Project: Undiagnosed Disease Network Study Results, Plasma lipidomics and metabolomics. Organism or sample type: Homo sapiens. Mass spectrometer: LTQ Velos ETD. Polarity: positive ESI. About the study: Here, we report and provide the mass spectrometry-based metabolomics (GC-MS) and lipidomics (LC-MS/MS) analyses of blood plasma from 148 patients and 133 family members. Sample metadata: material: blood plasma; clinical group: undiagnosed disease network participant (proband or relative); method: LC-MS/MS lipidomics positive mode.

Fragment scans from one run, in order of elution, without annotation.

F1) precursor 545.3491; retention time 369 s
184.2132 11
267.0165 7
305.2549 7
339.1557 9
357.2643 14
397.1677 9
405.1655 9
412.8609 9
415.1143 12
471.2971 12
484.1889 41
485.1989 62
488.0405 9
489.0753 13
491.4167 8
513.3475 13
527.3225 100
528.2779 22

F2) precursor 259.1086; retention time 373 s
105.0333 3
203.0467 100
259.1117 49

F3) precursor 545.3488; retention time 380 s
183.9864 60
185.1095 18
321.2944 3
355.0461 4
382.9004 3
389.4163 4
403.4870 4
415.3333 4
457.3401 3
485.2837 14
486.3751 4
487.3109 4
508.6874 3
509.4990 5
526.3878 7
527.2887 100
528.2834 8
545.3412 31

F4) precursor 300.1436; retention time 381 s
125.0100 12
157.0919 11
164.9996 9
168.1131 20
170.1432 7
184.1062 9
210.1454 7
227.1559 10
242.3065 8
249.1808 7
249.9814 12
254.1908 8
264.2853 21
268.2131 12
273.2565 8
282.1893 84
283.2060 100
284.2113 17

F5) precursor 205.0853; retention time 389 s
166.7939 7
205.0862 100

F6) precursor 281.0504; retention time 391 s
95.0589 6
111.1351 6
140.1687 10
149.9699 10
151.0557 12
155.1176 8
175.2011 6
188.9218 5
203.2385 5
205.1309 17
206.0625 22
207.0851 55
223.1376 8
262.1783 26
263.2760 100
264.2905 9
265.0852 18
266.9592 18

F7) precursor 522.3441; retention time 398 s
104.1067 3
105.1099 1
124.9997 2
184.0731 100
185.0768 39
186.0775 28
458.4091 1
504.3348 4
522.3467 2

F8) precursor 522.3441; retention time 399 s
124.9946 1
184.0158 78
185.0305 34
186.0398 24
457.4037 1
467.4610 1
468.4194 1
485.3616 3
486.4372 3
502.3167 4
503.3335 13
504.3182 100

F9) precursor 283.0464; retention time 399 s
89.1039 11
123.0323 15
133.0899 39
137.1685 13
185.1700 10
191.0604 14
194.9892 10
209.0591 13
213.1052 12
219.2419 9
227.0596 39
237.0680 22
246.9256 17
265.3015 100
266.0968 17
267.1462 83
269.0593 11
270.2433 19

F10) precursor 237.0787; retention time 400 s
104.0798 100
123.0392 6
149.0805 5
159.0725 9
161.1642 6
171.0804 8
177.1349 17
179.1511 10
181.1379 5
191.2260 10
193.1497 5
194.1090 6
195.2081 9
201.1564 8
209.1610 8
218.0664 13
219.1178 82
220.0821 9

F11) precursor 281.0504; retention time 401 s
101.0875 6
109.0261 5
111.0263 5
123.1085 9
137.1566 5
149.1516 6
151.1743 5
163.0809 9
165.1812 5
183.0921 4
199.0869 8
204.9727 8
207.0975 35
239.0232 9
263.0394 100
264.2284 4
267.0877 9
268.2410 13

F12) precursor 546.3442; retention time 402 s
104.1068 40
105.1101 12
124.9997 2
167.9796 3
184.0732 100
185.0768 34
186.0777 18
258.1104 1
259.1131 1
485.2032 3
503.2148 1
527.3314 3
528.3350 9
546.3457 17
